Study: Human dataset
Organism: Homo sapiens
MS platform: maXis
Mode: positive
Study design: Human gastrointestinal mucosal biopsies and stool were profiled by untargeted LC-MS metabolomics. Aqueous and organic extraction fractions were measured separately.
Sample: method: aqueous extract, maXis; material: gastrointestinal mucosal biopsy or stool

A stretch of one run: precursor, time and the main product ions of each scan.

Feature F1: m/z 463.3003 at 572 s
> 50 %: 463.3020
4–15 %: 136.0596	164.8693	205.0072	248.0965	278.9770	287.9909	291.1638	294.3105	313.0303	337.1600	337.2683	374.0683	377.1903	383.1537	401.1620	419.1794	438.8930

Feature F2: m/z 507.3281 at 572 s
> 50 %: 507.3277
4–15 %: 142.0589	145.1209	176.9954	188.0133	227.1079	232.0763	233.0668	260.1054	337.0533	339.2904	367.3211	369.0909	382.0146	424.1374	439.1387	460.1635	462.1547

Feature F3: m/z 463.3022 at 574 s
> 50 %: 463.3005
15–50 %: 294.3169
4–15 %: 151.1497	155.0084	156.0760	169.0249	199.0875	199.1469	219.0757	243.1215	253.0903	312.3234	332.9879	337.1649	372.0988	379.7220	417.1237	435.1388

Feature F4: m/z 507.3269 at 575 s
> 50 %: 507.3271
4–15 %: 109.1031	131.0951	175.0106	188.0106	205.0480	234.0702	242.9511	262.0620	275.1039	313.0972	336.3209	367.3198	368.3295	369.3245	424.1470	425.1418	464.1538

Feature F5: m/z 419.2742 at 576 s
> 50 %: 419.2746
4–15 %: 136.9189	142.9500	146.9947	149.0213	154.9391	172.9498	182.1050	184.0805	202.9377	206.9672	215.9799	230.9573	235.9809	238.9645	253.0112	293.1420	296.1439

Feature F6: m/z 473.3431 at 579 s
> 50 %: 473.3418
4–15 %: 122.1383	143.9690	169.0261	172.1090	173.1389	185.1352	197.9144	215.0227	224.0197	275.7471	315.0276	322.9016	334.7385	336.8111	350.1206	357.1218	471.2558

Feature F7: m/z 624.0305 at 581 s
> 50 %: 622.0289
4–15 %: 477.9896	540.0052	558.0146
≤ 4 %: 311.9519	331.9523	351.9616	393.9697	413.9757	415.9709	455.9861	457.9834	475.9914	541.0082	624.0331

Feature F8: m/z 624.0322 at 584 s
> 50 %: 622.0294
4–15 %: 477.9883	540.0056	558.0156
≤ 4 %: 311.9450	331.9529	353.9521	393.9699	413.9749	415.9716	455.9862	475.9930	541.0079	624.0312

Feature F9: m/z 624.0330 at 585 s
> 50 %: 622.0292
4–15 %: 477.9883	540.0048	558.0154
≤ 4 %: 289.9433	331.9536	351.9615	393.9686	413.9753	415.9701	455.9850	475.9926	541.0097	624.0311

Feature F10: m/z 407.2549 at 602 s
> 50 %: 112.9994	169.0264
4–15 %: 69.9200	121.1014	133.8957	137.0001	151.0153	151.1545	160.9015	162.9123	166.0864	186.9926	189.0043	315.2411	315.7795	330.7860	357.7682	368.7015

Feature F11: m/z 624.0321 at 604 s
> 50 %: 622.0291
4–15 %: 477.9881	540.0048	558.0161
≤ 4 %: 287.9465	289.9427	291.9363	331.9526	333.9491	351.9601	393.9704	413.9770	415.9710	455.9854	457.9822	475.9913	541.0085	624.0308

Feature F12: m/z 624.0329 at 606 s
> 50 %: 622.0289
4–15 %: 393.9705	477.9875	540.0047	558.0149
≤ 4 %: 125.9914	289.9413	290.9263	291.9386	331.9533	353.9585	373.9676	413.9761	415.9720	455.9870	475.9925	541.0066	624.0314

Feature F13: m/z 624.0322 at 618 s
> 50 %: 622.0287
4–15 %: 477.9887	540.0043	558.0140
≤ 4 %: 289.9418	311.9478	331.9543	333.9486	351.9602	352.9422	393.9695	413.9761	415.9705	455.9861	457.9819	475.9913	541.0099	624.0344

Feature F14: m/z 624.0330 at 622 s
> 50 %: 622.0286
4–15 %: 475.9926	477.9875	540.0048	558.0151
≤ 4 %: 186.9607	269.9360	331.9525	351.9593	393.9698	413.9775	415.9686	455.9856	457.9817	541.0098	624.0323

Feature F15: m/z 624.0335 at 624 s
> 50 %: 622.0291
4–15 %: 477.9883	540.0048
≤ 4 %: 289.9402	331.9539	351.9602	353.9528	393.9697	413.9753	415.9710	455.9855	475.9940	541.0089	558.0155	624.0323

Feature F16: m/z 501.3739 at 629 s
> 50 %: 501.3737
4–15 %: 115.9660	124.1278	132.9932	135.1175	201.9437	206.2071	223.0329	261.0708	281.0603	295.1696	297.2668	327.2883	342.0812	392.9270	399.1297	415.1890	436.2399

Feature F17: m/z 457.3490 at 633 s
> 50 %: 457.3484
4–15 %: 51.8950	96.9694	112.9970	127.9887	133.9324	173.9916	200.8615	235.0990	255.0704	287.9806	327.3099	335.2076	342.3064	343.3048	347.3808	419.0783	438.7262

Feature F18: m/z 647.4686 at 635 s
> 50 %: 647.4684
15–50 %: 184.0703
4–15 %: 157.9849	166.9765	184.1273	231.1053	276.8738	299.8291	334.9349	344.8950	358.9309	360.8881	379.9528	419.2633	421.1972	482.9478	489.0873	542.6839

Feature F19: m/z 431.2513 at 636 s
> 50 %: 112.9988	169.0242
4–15 %: 88.0884	109.0979	118.0906	121.0992	134.9789	147.9917	161.0579	166.9380	171.0051	171.0388	171.0804	178.9800	194.0076	233.1285	316.0940	337.2099

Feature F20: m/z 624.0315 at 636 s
> 50 %: 622.0291
4–15 %: 475.9903	477.9891	540.0056	558.0148
≤ 4 %: 289.9436	290.9267	291.9361	331.9560	351.9608	353.9538	393.9694	413.9754	415.9731	455.9865	541.0088	624.0323

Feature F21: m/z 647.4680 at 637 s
> 50 %: 647.4668
4–15 %: 110.0727	127.0841	127.9933	129.1067	201.1237	203.8874	256.0716	267.9632	283.1471	328.8258	347.2661	363.2521	386.0307	533.6962	550.1743	565.1295	622.0327

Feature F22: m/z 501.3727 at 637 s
> 50 %: 501.3743
4–15 %: 139.9217	149.0237	189.1625	197.9760	202.0438	202.8866	269.1457	271.8232	275.1631	284.1212	295.1868	309.9045	314.2659	342.3096	343.1150	365.3047	396.6992

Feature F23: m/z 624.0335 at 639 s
> 50 %: 622.0289
15–50 %: 540.0046
4–15 %: 477.9858	558.0146
≤ 4 %: 269.9356	287.9458	290.9268	331.9530	351.9618	393.9690	395.9649	413.9739	415.9712	455.9875	457.9811	475.9925	541.0084	624.0339

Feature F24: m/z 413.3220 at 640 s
> 50 %: 413.3221
4–15 %: 105.0694	112.9984	121.0620	133.9624	136.9188	183.0073	197.0959	250.1012	269.0348	290.7467	295.0707	295.1833	312.2675	324.0921	367.2715	379.7915	408.4285

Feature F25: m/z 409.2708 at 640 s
> 50 %: 112.9998	169.0258
15–50 %: 170.0026	170.0295
4–15 %: 46.0563	56.9469	94.9880	107.9620	148.0860	149.0246	160.0353	163.1509	184.0775	216.0090	251.0428	251.1932	311.1875	387.1562

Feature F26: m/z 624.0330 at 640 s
> 50 %: 622.0287
4–15 %: 477.9880	540.0053	558.0149
≤ 4 %: 289.9422	290.9275	331.9531	393.9703	413.9743	415.9704	455.9857	475.9933	541.0096	624.0323

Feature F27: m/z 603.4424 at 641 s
> 50 %: 603.4413
4–15 %: 160.0052	252.0794	327.1664	366.0119
≤ 4 %: 111.1201	149.1208	153.0226	161.0555	161.1185	175.9929	213.0888	218.9082	219.0729	271.1486	423.9230	456.0612	517.3107

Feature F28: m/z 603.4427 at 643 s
> 50 %: 603.4426
4–15 %: 168.9681	270.8540	279.9086	288.8822
≤ 4 %: 123.1134	155.1025	168.0391	280.9472	286.0916	344.8848	391.0225	396.8933	403.1391	404.0616	426.2138	449.2310	558.8998

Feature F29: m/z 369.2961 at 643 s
> 50 %: 369.2971
4–15 %: 97.1046	100.9539	141.9725	142.9641	172.9890	175.1132	184.0712	187.0062	198.9982	241.0493	241.1234	253.0018	254.0114	254.1888	339.2049	340.2307	341.7467

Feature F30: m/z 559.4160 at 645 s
> 50 %: 559.4161
4–15 %: 131.0700
≤ 4 %: 115.9618	175.0526	188.0160	191.8788	197.0819	245.0282	287.3166	338.1805	370.6851	371.1981	398.2765	424.9998	436.9711	444.8137	455.5219	556.1788

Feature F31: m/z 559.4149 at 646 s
> 50 %: 559.4155
≤ 4 %: 136.0596	170.9972	230.0276	243.9186	245.9594	267.1113	286.2932	308.1223	337.1905	351.9044	407.7458	425.3112	449.1676	452.1003	483.1574	528.8212	539.7704

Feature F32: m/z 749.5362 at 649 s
> 50 %: 749.5364
4–15 %: 169.0240	171.0961	177.1577	185.1354	228.1323	235.1175	257.0937	266.1504	285.1240	329.1684	362.2678	370.9148	373.1847	482.1733	574.9393	622.3402	726.0699

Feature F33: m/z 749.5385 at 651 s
> 50 %: 749.5354
4–15 %: 117.0582	127.0815	129.1022	164.1172	198.1355	258.1179	260.9680	272.1117	273.2179	362.1696	368.1445	369.1827	394.7775	421.2155	421.9035	485.2441	715.2534

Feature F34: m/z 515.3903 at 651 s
> 50 %: 515.3893
4–15 %: 341.3049	364.6782
≤ 4 %: 109.1032	123.0782	166.9432	180.9855	214.7692	240.9105	240.9444	255.1722	326.8177	337.2198	343.3029	352.0649	397.2165	428.7826	481.8260

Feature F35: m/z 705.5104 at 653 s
> 50 %: 705.5085
4–15 %: 184.0738	262.0449
≤ 4 %: 114.0264	117.0887	149.0286	171.1169	176.9779	229.0521	263.9469	307.1011	323.1268	334.1534	336.2169	343.2109	371.2137	383.2318	502.7659

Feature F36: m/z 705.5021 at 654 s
> 50 %: 705.5017
4–15 %: 128.0728	184.0688	185.0774	359.1720
≤ 4 %: 134.0391	173.7879	205.0533	273.2162	289.9813	347.0992	376.3204	436.2808	463.2922	481.7287	497.2660	516.7712	636.4508

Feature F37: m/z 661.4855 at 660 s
> 50 %: 661.4845
≤ 4 %: 115.9597	145.1257	181.0309	184.0729	198.0011	200.9969	242.0255	242.1925	297.1265	322.2375	334.1605	337.1951	359.1660	397.2774	452.0074	473.0998	627.4932

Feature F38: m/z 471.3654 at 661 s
> 50 %: 471.3656
4–15 %: 112.9991	341.3028
≤ 4 %: 99.1188	123.0759	133.0872	169.0231	192.0248	215.0606	242.0657	244.8043	245.2305	319.2046	337.2052	342.3100	363.9610	400.7836	456.3539

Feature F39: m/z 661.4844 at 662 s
> 50 %: 661.4846
≤ 4 %: 142.9381	182.0218	212.9668	312.9986	319.1939	343.9956	351.2473	356.1870	358.1518	360.1689	381.1874	418.7653	432.0486	459.2843	622.0278	658.0516	659.3984

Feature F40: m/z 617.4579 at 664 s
> 50 %: 617.4585
15–50 %: 540.0026
4–15 %: 248.9731	289.9372	290.9189	331.9467	334.1582	335.1601	337.1713	337.2014	393.9637	413.9796	415.9654	475.9876	477.9906	479.2457	557.1648	558.0231

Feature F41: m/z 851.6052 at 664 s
> 50 %: 851.6032
15–50 %: 120.0807
4–15 %: 163.0214	166.0915	167.0809	170.1950	183.1185	184.0747	202.0776	238.1569	310.1494	334.8366	341.3046	409.1478	463.2460	501.9012	545.2290	804.5321

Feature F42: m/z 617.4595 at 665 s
> 50 %: 617.4596
4–15 %: 477.9857	540.0062
≤ 4 %: 125.9944	176.2223	277.0855	291.1023	331.9476	334.0842	334.1659	336.1722	351.9530	352.1606	393.9722	455.9868	457.9848	475.9940	558.0152

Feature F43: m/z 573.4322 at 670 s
> 50 %: 573.4323
4–15 %: 272.9221	427.1580
≤ 4 %: 121.0663	134.0199	152.0503	166.0966	236.8794	250.0163	261.9353	311.0778	354.1864	417.1965	419.0947	463.5113	472.9440	477.2638	529.4521

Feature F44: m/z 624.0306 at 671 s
> 50 %: 622.0289
4–15 %: 455.9869	477.9874	540.0052	558.0146
≤ 4 %: 289.9439	331.9511	351.9630	393.9705	395.9676	413.9781	415.9716	475.9914	541.0054	624.0324

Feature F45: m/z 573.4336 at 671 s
> 50 %: 573.4330
≤ 4 %: 87.0986	150.1371	153.1725	162.0508	162.9072	204.9986	209.9404	301.1505	317.1869	319.2009	327.1302	380.2293	401.7750	455.2418	459.5356	477.2594	543.6660

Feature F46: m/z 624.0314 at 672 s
> 50 %: 622.0292
4–15 %: 477.9893	540.0034	558.0137
≤ 4 %: 287.9456	289.9413	331.9516	351.9590	353.9540	373.9599	393.9682	413.9760	415.9706	455.9863	457.9839	475.9909	541.0040	624.0333

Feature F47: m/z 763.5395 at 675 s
> 50 %: 763.5392
15–50 %: 184.0697
≤ 4 %: 159.0910	185.0737	186.0698	204.0826	257.9568	292.1264	325.0357	417.8232	450.1844	480.2351	530.6332	618.2552	666.6349	728.3893	745.1530	760.5628

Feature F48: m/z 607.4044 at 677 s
> 50 %: 169.9961	351.2126
15–50 %: 113.9743	115.9517	129.9655	137.9827	159.9783	184.0073	188.0093	212.0418	301.1993	310.1506	311.1551	312.1616	326.1412	329.1617	331.1625	352.2242

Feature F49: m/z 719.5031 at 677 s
> 50 %: 719.5038
4–15 %: 184.0715	377.1538
≤ 4 %: 120.0738	147.0985	171.1972	175.1234	207.9541	212.0936	218.0990	263.1413	279.2482	337.1324	350.8947	361.0806	389.2628	538.9824	566.9653

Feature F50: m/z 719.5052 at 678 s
> 50 %: 719.5049
4–15 %: 184.0659
≤ 4 %: 88.0840	125.0918	132.0970	213.2452	244.1278	281.0925	287.0492	318.1559	335.1984	355.9520	358.1380	383.2481	461.2075	581.8405	597.9313	650.8428

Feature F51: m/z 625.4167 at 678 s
> 50 %: 622.0107
15–50 %: 623.0130
4–15 %: 455.9735	477.9751	539.9924	557.9988
≤ 4 %: 125.9888	267.9348	289.9329	310.1487	331.9406	393.9608	395.9579	413.9659	415.9613	416.9473	475.9796	540.9924

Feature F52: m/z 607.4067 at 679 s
> 50 %: 351.2176
15–50 %: 113.9750	127.9881	142.0034	155.9808	159.9760	169.9978	188.0049	212.0426	226.0560	301.2056	308.1337	310.1496	311.1537	329.1736	348.1744	352.2222
4–15 %: 198.0265

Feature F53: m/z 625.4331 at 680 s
> 50 %: 622.0270
15–50 %: 540.0037	623.0305
4–15 %: 393.9704	455.9857	475.9867	477.9861	541.0081	558.0180
≤ 4 %: 186.9603	269.9348	329.9576	351.9577	413.9729	415.9702	456.9854	478.9849	542.0027

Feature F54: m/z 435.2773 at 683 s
> 50 %: 112.9970	169.0225
4–15 %: 94.9845	97.9663	109.0989	113.9751	139.9678	141.9579	159.9653	169.0482	169.9941	171.0253	173.0045	201.0185	310.1535	313.1650	367.1847	375.3195

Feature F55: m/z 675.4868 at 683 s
> 50 %: 675.4861
4–15 %: 184.0698
≤ 4 %: 147.1125	156.9593	166.0680	176.1346	202.8998	295.8955	303.9889	338.1841	352.8816	361.0476	361.7717	506.1001	515.1735	521.1054	659.4474	670.5811

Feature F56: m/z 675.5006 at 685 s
> 50 %: 675.5001
4–15 %: 184.0709
≤ 4 %: 166.0662	212.0341	242.7438	264.8812	277.2183	321.2432	326.8719	407.2007	409.2088	411.2702	425.0659	435.2573	482.8786	483.3811	506.1594	664.0577

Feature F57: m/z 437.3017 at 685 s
> 50 %: 112.9999	169.0261
15–50 %: 141.9578
4–15 %: 94.9931	97.9675	109.1032	142.0078	142.9478	144.9966	159.9696	169.0519	169.9989	184.0187	224.1182	229.0608	257.0972	310.1556	331.1812

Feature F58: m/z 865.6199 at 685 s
> 50 %: 865.6224
4–15 %: 120.0821	243.1311	427.0559	536.2210	706.8686
≤ 4 %: 115.9512	147.1010	169.0990	170.0589	215.1483	272.7945	297.1954	322.1523	350.9621	372.2296	599.8071	820.1077

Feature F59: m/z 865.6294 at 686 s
> 50 %: 865.6299
4–15 %: 130.0703	136.0784	159.0927	193.0806	406.0542	507.2024	863.6121
≤ 4 %: 118.9663	120.0964	156.0786	170.2021	199.1293	237.0136	302.2808	609.2800	709.3563	800.4136

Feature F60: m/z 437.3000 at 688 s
> 50 %: 112.9995	169.0252
15–50 %: 141.9586
4–15 %: 94.9925	97.9661	109.0985	111.1197	159.9705	161.1280	169.9984	170.0277	170.9898	175.0310	212.0618	243.0896	310.1568	331.1743	435.3257

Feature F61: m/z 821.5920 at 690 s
> 50 %: 821.5926
4–15 %: 129.0991	184.0701
≤ 4 %: 156.0768	159.0925	175.0894	200.1100	201.0644	239.1118	268.1681	332.1683	340.1974	400.1827	557.3167	613.2783	614.3914	773.4166	819.0362

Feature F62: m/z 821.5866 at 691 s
> 50 %: 821.5895
4–15 %: 184.0714
≤ 4 %: 130.0764	152.0540	188.1481	193.0991	207.8129	212.1479	226.1533	268.9643	371.1072	481.2856	488.2136	499.8377	513.3355	513.9482	519.2545	776.4767

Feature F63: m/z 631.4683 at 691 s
> 50 %: 631.4678
≤ 4 %: 170.1937	172.0086	176.1312	223.0640	224.0537	292.2344	321.2367	327.2286	336.1723	352.1647	374.9464	377.6842	380.9400	470.2655	553.8081	560.3671	629.5410

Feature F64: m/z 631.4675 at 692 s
> 50 %: 631.4686
≤ 4 %: 147.1165	155.9846	186.0870	188.9232	252.0751	257.1362	276.1873	327.2202	334.1578	340.8662	354.1864	373.1855	561.8973	570.3397	591.2397	599.2953	603.5754

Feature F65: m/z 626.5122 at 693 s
> 50 %: 623.0248	624.0276
15–50 %: 169.1926	213.2179	301.2740	541.0065
4–15 %: 113.1301	117.0932	127.1461	191.1250	329.9646	343.1896	394.9699	477.9747	540.0033	542.0062	623.0906	624.1304

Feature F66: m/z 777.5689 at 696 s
> 50 %: 777.5689
4–15 %: 184.0710	286.9767
≤ 4 %: 107.0882	146.9855	158.9636	201.1062	214.1203	221.1582	224.1450	262.9630	268.9676	300.9986	321.6523	389.3135	528.2599	597.4796	620.6907

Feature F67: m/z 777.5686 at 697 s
> 50 %: 777.5701
4–15 %: 184.0710
≤ 4 %: 146.9804	177.1116	201.1225	242.9564	268.9696	280.9856	291.1234	295.9321	301.0078	302.2769	387.2827	389.2952	392.2935	462.7844	498.7893	597.4808

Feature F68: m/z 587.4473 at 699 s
> 50 %: 299.1376	587.4470
15–50 %: 300.1405
4–15 %: 68.9098	159.0800	180.1068	213.0380	223.1697	241.1265	259.1441	274.9127	284.1080	301.1378	303.1601	307.1011	351.2561	558.0204	559.0160

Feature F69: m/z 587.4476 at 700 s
> 50 %: 587.4479
15–50 %: 299.1391
4–15 %: 300.1429
≤ 4 %: 95.0898	155.1075	183.9903	215.1744	226.0684	238.1386	238.2767	257.2532	270.8704	271.1028	293.9653	323.0161	367.8738	406.1300	584.2666

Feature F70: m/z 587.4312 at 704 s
> 50 %: 587.4304
4–15 %: 299.1288
≤ 4 %: 178.1143	190.1014	225.0975	250.0846	289.0428	294.2399	300.1321	348.2310	363.8253	400.0999	415.1327	476.5035	508.9610	520.1477	554.3486	584.5090

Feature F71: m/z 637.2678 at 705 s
> 50 %: 393.0631	581.2073
15–50 %: 147.1080	337.0033	469.0875	525.1469	526.1530	582.2102	637.2681
4–15 %: 189.1515	239.0323	295.0946	394.0669	413.0357	470.0912	527.1545	583.2113
≤ 4 %: 338.0055

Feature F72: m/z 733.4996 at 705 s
> 50 %: 733.5001
15–50 %: 184.0621
≤ 4 %: 100.0891	124.9941	127.0007	132.0772	140.9100	156.0679	185.0665	217.1228	282.9670	378.7750	479.8935	495.6754	524.0526	557.6324	660.7906	695.5370

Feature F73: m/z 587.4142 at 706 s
> 50 %: 587.4142
4–15 %: 299.1207
≤ 4 %: 95.0824	118.9646	164.9083	177.1014	189.1517	245.1387	246.9096	262.2068	282.0916	300.1275	341.0917	402.8405	423.2685	451.1494	478.9708	545.3187

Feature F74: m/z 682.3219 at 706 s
> 50 %: 581.2094	637.2640
15–50 %: 121.0791	239.0306	337.0023	393.0639	525.1472	526.1584	582.2123	638.2726
4–15 %: 112.0354	129.0948	174.9979	333.8435	338.0052	400.9438	566.1466	637.3368
